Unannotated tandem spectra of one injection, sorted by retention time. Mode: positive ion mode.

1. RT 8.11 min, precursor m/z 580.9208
81.0324 30
115.0773 23
117.0926 100
149.0980 20
157.1042 26
175.1322 39
290.1802 18
313.2008 25
331.2052 27
337.1098 56
371.2428 24
389.2563 52
429.2793 24
447.2965 52
448.3007 26
487.3274 18
503.3185 23
505.3479 24
523.3456 19
563.3848 26
578.3898 20
579.3560 26
579.3923 41

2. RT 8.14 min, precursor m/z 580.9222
117.0926 100
157.1223 15
175.1347 36
180.9900 15
186.1297 16
233.1790 29
235.0017 20
255.1613 16
262.9953 46
291.0684 12
331.2152 26
337.1075 39
389.2564 46
397.3520 14
429.2913 12
447.2919 34
505.3407 34
551.3655 11
563.3819 31
564.3889 19
578.3712 14
578.4200 19
579.3835 22

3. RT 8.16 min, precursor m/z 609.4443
109.1030 7
123.1185 6
145.1015 8
147.1188 10
157.1032 12
159.1184 13
161.1335 7
163.1126 6
171.1168 8
173.0445 7
173.1346 14
175.1137 6
185.1343 7
199.1506 6
225.1650 5
239.1826 6
253.1988 9
299.2757 6
381.3563 5
383.3720 14
393.3558 100
394.3599 35
411.3665 88
412.3711 32
413.3748 7
429.3787 18
430.3813 6
607.4277 6

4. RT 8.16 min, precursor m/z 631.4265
191.0752 1
215.1289 1
225.0389 1
297.0236 1
298.0286 1
337.1060 1
365.1509 1
411.3649 1
510.3324 1
629.3765 1
629.4348 2
629.4705 2
629.9063 1
631.4261 100

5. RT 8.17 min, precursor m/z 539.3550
80.9501 3
255.1754 2
337.1015 3
365.1379 4
417.2498 3
493.3640 3
503.3032 3
505.3100 3
516.3529 5
516.8518 10
536.3578 3
537.3011 2
537.3567 5
537.3796 6
539.3536 100

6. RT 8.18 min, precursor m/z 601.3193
159.0197 2
177.0304 2
179.0700 14
180.0730 2
213.0298 2
215.0462 2
259.0373 20
260.0389 2
315.1006 45
316.1034 6
369.1112 2
371.1287 2
397.1064 2
427.1885 1
443.1865 5
444.1908 1
445.2010 2
471.1818 10
472.1835 2
499.2490 14
500.2545 3
501.2641 5
527.2457 17
528.2483 5
545.2562 15
546.2596 4
601.3183 100

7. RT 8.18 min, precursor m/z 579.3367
152.9965 5
162.9805 8
180.9917 51
199.0027 6
216.9921 11
219.0074 10
235.0028 32
236.0065 3
237.0544 10
244.9874 19
262.9978 100
264.0018 10
291.0649 4
293.1165 4
319.0608 15
337.0717 4
375.1255 4
393.1342 5
449.1985 5

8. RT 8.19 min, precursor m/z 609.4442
137.1335 6
145.1013 12
147.1183 12
151.1506 7
157.1032 11
159.1190 23
163.1149 7
173.1346 17
184.0763 11
185.1351 7
189.1308 7
211.1483 8
225.1661 8
253.1951 9
262.9973 8
317.2883 10
383.3736 13
384.3755 7
393.3581 89
394.3609 32
395.3653 7
411.3686 100
412.3705 37
429.3821 10
430.3825 10
493.3309 7
583.3942 9
607.4222 17

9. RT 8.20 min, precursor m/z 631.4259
149.1353 3
319.2306 3
333.1820 3
337.1090 8
409.3494 3
411.3654 3
546.3710 3
627.9128 4
629.4190 9
629.4675 12
631.4279 100

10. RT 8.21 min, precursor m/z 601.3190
159.0200 2
177.0305 3
179.0698 17
180.0725 1
197.0805 1
213.0311 2
215.0461 2
241.0260 2
259.0371 20
260.0403 2
315.1003 48
316.1041 7
369.1138 2
371.1281 2
397.1060 1
427.1907 2
443.1868 6
445.2016 2
471.1808 11
472.1848 2
499.2499 16
500.2527 4
501.2639 5
527.2448 19
528.2487 5
545.2560 17
546.2604 5
601.3183 100

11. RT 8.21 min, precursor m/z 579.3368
152.9967 5
162.9810 8
180.9916 51
191.0125 4
199.0023 6
216.9919 11
219.0075 10
235.0026 34
237.0548 9
244.9871 22
262.9979 100
264.0012 10
281.0086 4
291.0655 4
293.1177 4
319.0610 14
375.1235 5
393.1354 6
449.1983 5

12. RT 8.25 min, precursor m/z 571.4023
81.0306 3
97.0645 8
115.0768 36
117.0931 9
173.1209 7
175.1350 7
261.1134 7
271.1924 4
311.1823 8
329.1970 5
331.2177 4
337.1059 9
365.1392 6
369.2320 3
387.2406 7
389.2556 9
427.2715 4
429.2909 3
445.2853 5
446.2889 7
447.2953 7
503.3271 7
505.3329 9
559.3480 4
561.3581 5
563.3782 4
568.4156 7
569.4086 100

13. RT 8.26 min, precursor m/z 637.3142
147.1189 9
239.0502 6
295.1146 3
337.0276 30
338.0323 4
393.0902 36
394.0943 7
469.1205 7
525.1852 35
526.1888 11
527.1924 3
581.2502 100
582.2543 29
583.2598 7
637.3126 29

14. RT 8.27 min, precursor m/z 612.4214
117.0925 1
159.1183 1
180.9909 1
337.1127 1
389.2626 1
393.3591 1
394.3587 1
395.3631 1
411.3676 2
412.3669 1
505.3423 1
609.4077 1
612.4205 100

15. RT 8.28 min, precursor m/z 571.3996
95.0887 5
115.0773 54
117.0946 14
133.0878 9
153.0517 5
197.1248 7
253.1448 6
255.1570 7
261.1106 12
313.2768 9
329.1909 5
337.1097 29
365.1360 13
365.2088 6
369.2267 5
371.2429 5
383.2107 18
387.2364 22
427.2721 8
445.2455 6
445.2786 11
543.3611 6
559.3540 5
561.3700 8
568.3804 35
568.8736 26
569.3107 7
569.4108 100

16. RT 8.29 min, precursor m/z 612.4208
117.0924 1
175.1344 1
233.1777 1
389.2536 1
393.3555 1
609.4108 1
612.4206 100

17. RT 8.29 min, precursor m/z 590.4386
79.0661 6
87.0469 27
99.0820 16
101.0984 5
108.0872 25
115.0776 21
117.0922 100
118.0944 5
137.1084 17
143.0352 15
157.1237 22
159.1393 5
171.0309 10
175.1339 39
227.0943 5
233.1762 14
295.1538 6
337.1086 13
379.2169 10
380.2171 5
397.2248 18
398.2249 5
411.3657 19
412.3739 6
533.2531 8
587.4230 12
588.4171 10
590.4301 6

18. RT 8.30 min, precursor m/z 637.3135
133.1026 4
147.1181 15
239.0491 6
260.9955 3
325.1346 3
325.2057 5
337.0276 35
337.1084 20
338.0328 4
338.1116 5
393.0943 36
394.0914 9
395.0997 4
469.1267 7
525.1869 35
526.1876 11
581.1908 4
581.2488 100
582.2515 34
583.2622 4
612.4154 7
620.9171 4
634.3431 3
634.4246 9
634.4739 6
634.9346 3
635.4465 6
637.3114 28

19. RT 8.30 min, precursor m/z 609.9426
115.0751 14
117.0920 100
118.0973 15
157.1231 16
175.1357 47
233.1767 19
283.2679 42
331.2148 24
337.1151 24
365.1377 24
371.2469 19
389.2601 30
393.3521 30
411.3724 32
412.3725 25
447.2992 21
487.3293 15
505.3379 38
563.3765 42
603.4186 15
606.3953 16
607.4246 27
608.3681 15

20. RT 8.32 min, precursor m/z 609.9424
81.0317 19
99.0818 17
117.0918 100
133.1057 15
175.1348 75
186.1252 16
233.1786 21
283.2647 66
284.2771 17
313.1993 28
331.2101 16
371.2421 21
389.2551 61
393.3554 18
411.3661 37
412.3696 23
430.2903 18
447.2987 59
505.3404 41
563.3823 24
564.3945 18
607.4270 24
608.4080 15

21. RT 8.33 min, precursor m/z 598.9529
115.0779 8
117.0921 36
157.1050 8
157.1220 11
175.1349 29
179.0696 28
233.1768 13
259.0374 39
313.2018 14
315.1007 100
316.1041 8
331.2121 18
371.2437 11
389.2564 33
429.2859 9
443.1870 11
447.2978 35
471.1810 21
487.3311 10
499.2473 36
500.2561 9
501.2666 8
505.3415 27
527.2438 39
528.2452 7
545.2552 35
546.2618 8
563.3844 21

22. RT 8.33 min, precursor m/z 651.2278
337.1082 100
338.1126 21
647.4799 3
648.4319 7
648.4824 17
648.9344 5
649.4450 5
649.4780 7

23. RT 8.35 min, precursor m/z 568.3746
89.0629 1
109.1009 2
115.0766 4
143.0340 3
255.1563 2
263.1112 1
269.1385 1
283.2654 9
284.2728 3
337.1099 2
338.1152 2
359.2184 2
389.2636 1
507.3521 5
509.3517 2
516.8506 1
531.3234 2
545.3716 10
545.8698 8
565.3181 2
565.3765 3
568.3754 100

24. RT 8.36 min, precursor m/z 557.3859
81.0322 24
87.0459 100
157.1204 15
255.1579 22
341.2024 30
360.2132 17
399.2338 29
417.2589 30
447.3074 19
475.2973 15
519.3300 18
533.3395 14
534.3332 17
554.3802 52
554.8806 40
555.3868 27

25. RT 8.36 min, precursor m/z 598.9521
99.0832 18
115.0773 25
117.0923 91
157.1060 14
157.1225 20
175.1353 44
179.0691 23
233.1778 29
255.1583 25
259.0380 37
313.2006 37
315.1002 100
331.2133 39
371.2425 29
389.2539 68
390.2584 14
443.1881 17
447.2973 72
448.2960 20
471.1836 24
499.2507 22
503.3242 15
505.3404 64
506.3414 16
527.2413 38
545.2548 27
563.3826 57
564.3812 11

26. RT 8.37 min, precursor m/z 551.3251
133.0855 1
157.0153 1
175.0241 1
248.2178 1
337.1065 1
338.1126 1
395.2103 1
421.1854 2
449.2569 15
450.2577 4
451.2693 8
452.2757 2
465.2550 1
477.2487 13
478.2550 4
479.2596 1
493.2422 2
495.2602 5
496.2662 1
507.3469 1
507.3791 1
512.4294 1
549.3083 8
549.3750 2
551.3249 100

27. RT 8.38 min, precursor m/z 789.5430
309.2744 1
310.2877 1
337.1067 2
338.1108 1
365.1363 1
471.3496 1
472.3507 1
475.3229 1
551.3226 2
552.3227 1
787.4523 1
787.9273 1
789.5439 100

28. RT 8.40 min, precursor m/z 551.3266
89.0614 1
95.0869 1
101.0603 1
117.0934 1
133.0866 2
157.0126 1
225.0454 1
241.1040 1
251.1242 1
299.0589 1
337.1053 1
338.1087 1
355.0692 1
378.2033 1
393.1944 2
421.1890 1
449.2556 13
450.2581 3
451.2700 5
452.2803 1
477.2498 11
478.2552 2
495.2591 5
496.2627 1
519.3088 2
549.3113 3
549.3769 2
551.3260 100

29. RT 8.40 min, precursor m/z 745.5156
309.2852 1
310.2842 1
337.1069 1
411.3621 1
429.3764 1
743.4899 1
745.5156 100

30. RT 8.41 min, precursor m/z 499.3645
95.0861 2
135.1166 3
137.0976 2
143.0707 2
175.1492 2
243.1196 2
497.3368 2
497.3813 3
499.3656 100

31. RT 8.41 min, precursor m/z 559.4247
87.0462 2
101.0615 1
261.1149 2
338.1202 1
358.0678 1
475.2953 1
503.2728 1
519.3109 2
520.3148 3
557.3705 2
559.4235 100

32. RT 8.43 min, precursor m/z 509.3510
197.0814 3
221.1255 4
337.1048 5
449.2941 3
465.3315 3
507.3265 14
509.3510 100

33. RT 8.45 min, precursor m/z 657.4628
309.2819 1
337.1110 1
611.9179 1
654.4327 1
655.4430 1
657.4635 100

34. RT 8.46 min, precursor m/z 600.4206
97.0659 14
115.0762 100
117.0939 12
156.0966 9
173.1197 9
175.1343 14
231.1643 7
261.1072 7
261.1371 11
311.1835 14
315.0990 7
329.1957 7
365.1395 15
369.2262 7
387.2392 32
389.2575 12
395.3666 7
429.2910 10
445.2838 18
447.3003 11
499.2519 13
503.3227 13
505.3408 10
527.2426 7
561.3702 9
597.3916 16
597.8986 8
598.4052 10

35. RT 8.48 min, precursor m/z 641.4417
117.0933 1
175.1329 1
325.2036 1
337.1129 1
641.4417 100

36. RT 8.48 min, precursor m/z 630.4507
81.0319 16
115.0755 11
117.0920 100
157.1028 10
157.1234 9
175.1338 64
233.0802 10
233.1763 28
255.1599 11
291.2176 9
313.2022 20
331.2127 20
371.2415 9
389.2570 47
390.2590 9
429.2865 9
447.2989 44
448.2983 9
487.3291 18
505.3377 28
545.3741 11
563.3840 30
564.3802 13
621.4236 29
627.4326 33
627.9225 13
628.4347 20
628.9158 10

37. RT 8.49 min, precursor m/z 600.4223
81.0321 15
97.0656 16
99.0813 6
115.0768 64
117.0934 12
173.1196 7
175.1274 8
311.1824 13
313.1985 7
331.2133 8
337.1025 9
365.1406 25
387.2375 14
389.2646 18
445.2803 13
447.2937 9
499.2477 14
503.3231 12
543.3495 6
545.3526 8
561.3710 11
563.3350 8
574.3910 12
574.8946 6
597.3974 100
597.8948 80
598.3964 41
598.9080 12

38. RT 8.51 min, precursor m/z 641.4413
117.0921 1
337.1104 1
389.2547 1
641.4409 100

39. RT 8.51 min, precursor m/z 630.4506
81.0325 16
115.0764 11
117.0917 100
157.1054 17
157.1221 14
175.1349 56
186.1261 10
233.1780 35
255.1609 22
313.2013 36
331.2111 20
371.2411 19
389.2561 50
390.2578 15
429.2905 10
447.2982 54
448.3021 15
487.3315 12
505.3420 43
506.3462 15
545.3741 14
561.3666 11
563.3823 28
564.3864 12
619.4092 10
621.4244 31
622.4269 10
627.4308 15

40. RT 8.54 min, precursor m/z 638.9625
117.0920 100
157.1062 30
157.1240 40
175.1346 96
186.1252 36
187.0959 23
233.1746 50
297.2833 42
309.2784 25
313.2001 52
331.2138 45
337.1079 32
338.1115 21
371.2440 19
389.2534 68
447.2999 87
448.2982 23
505.3419 64
545.3500 21
563.3795 49
621.4257 34
635.4485 20
637.4045 34
637.4478 34

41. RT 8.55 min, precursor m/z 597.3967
87.0451 1
101.0636 1
115.0767 3
175.1361 1
184.8915 1
255.1228 1
261.1325 2
263.0518 1
281.0559 1
297.2800 1
301.0645 1
319.0708 2
337.1077 2
445.2747 1
485.3635 1
520.3396 1
545.3737 1
545.8661 1
574.3932 10
574.8923 6
575.3945 2
575.9017 1
594.3660 1
594.4409 1
595.3151 1
595.3579 2
595.4059 2
597.3966 100

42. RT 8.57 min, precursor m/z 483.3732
79.0560 6
81.0719 15
83.0509 6
83.0866 16
85.1026 11
95.0865 22
96.0901 5
97.1023 52
101.0616 4
107.0865 23
123.0827 9
123.1141 4
125.0970 87
126.1010 17
135.0817 12
137.1339 5
153.0916 6
165.1659 5
171.1024 52
172.1060 8
189.1123 33
190.1151 5
221.2301 4
227.1280 26
239.2395 13
349.2033 4
481.3529 33
483.3718 100

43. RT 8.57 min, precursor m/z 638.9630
99.0815 23
117.0935 100
157.1046 18
175.1350 75
233.1767 44
234.1816 17
255.1550 18
289.1070 16
313.2011 35
331.2105 39
337.1118 29
371.2469 29
389.2545 78
429.2840 17
447.2914 54
505.3389 88
523.3596 18
545.3536 37
563.3809 38
564.3929 17
621.4330 22
622.4272 17
635.4249 16
636.4270 16
637.3979 41

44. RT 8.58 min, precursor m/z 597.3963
87.0458 2
99.0814 1
109.1012 1
117.0916 2
121.0293 1
261.1329 2
263.0471 1
301.0615 2
312.0638 1
319.0670 3
321.0608 1
330.0755 1
337.1057 2
341.1931 1
359.2137 1
425.3392 2
447.2967 1
539.2946 2
545.3600 1
558.3054 1
563.3831 1
574.3910 10
574.8986 5
575.4022 3
594.4230 2
595.3763 2
595.4262 2
597.3942 100

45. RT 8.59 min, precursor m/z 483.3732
81.0722 15
83.0861 28
85.1023 23
93.0720 18
95.0863 47
97.1019 78
98.1045 10
109.1049 16
125.0969 100
126.1000 9
135.0818 15
153.0921 21
171.1027 49
172.1048 13
185.8971 9
189.1146 47
227.1284 32
237.1139 10
239.2411 10
365.1383 16
481.2674 17
481.3561 89
483.3706 95

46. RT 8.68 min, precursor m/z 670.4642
117.0921 1
175.1349 1
563.3868 1
621.4255 1
667.4523 1
667.5204 1
668.4531 1
670.4661 100

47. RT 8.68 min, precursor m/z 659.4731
81.0319 16
99.0820 14
115.0761 16
117.0921 100
157.1033 19
157.1244 17
175.1346 72
176.1377 19
177.1219 10
233.1748 34
255.1572 16
313.2015 19
331.2161 28
332.2125 12
337.1077 9
371.2433 29
389.2543 58
447.2996 52
448.3034 17
505.3410 42
506.3466 13
563.3787 30
603.4092 12
619.4195 10
621.4295 25
656.4449 29
656.9457 14
657.4598 24

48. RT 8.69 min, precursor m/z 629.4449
97.0661 9
101.0611 9
115.0769 54
116.0824 8
117.0933 7
157.1248 10
175.1355 11
233.1734 9
255.1616 8
267.0170 9
311.1853 15
313.2024 7
369.2287 7
387.2392 20
389.2566 14
445.2859 15
447.2944 8
503.3291 8
505.3422 9
561.3748 9
563.3857 11
603.4236 8
619.4139 7
621.4251 11
626.4182 98
626.9216 100
627.4244 51
627.9196 15

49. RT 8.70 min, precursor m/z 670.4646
117.0931 1
186.1246 1
670.4653 100

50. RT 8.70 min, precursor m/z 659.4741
81.0342 9
99.0831 13
115.0767 19
117.0927 100
157.1053 18
157.1241 10
175.1351 67
233.1784 33
255.1613 13
313.2034 24
331.2118 26
371.2426 10
389.2560 62
390.2599 11
447.2979 53
448.3078 13
487.3293 9
503.3247 10
505.3431 35
506.3409 9
561.3705 12
563.3859 30
564.3917 9
619.4147 9
621.4288 31
622.4261 10
656.4464 10
657.4972 13

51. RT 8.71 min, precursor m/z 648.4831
87.0460 9
99.0816 7
108.0882 5
115.0777 6
117.0924 20
137.1089 4
157.1246 7
175.1355 10
233.1783 5
337.1090 100
338.1134 12
645.4954 3

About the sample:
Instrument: maXis
Dose: low
Material: swab
Study: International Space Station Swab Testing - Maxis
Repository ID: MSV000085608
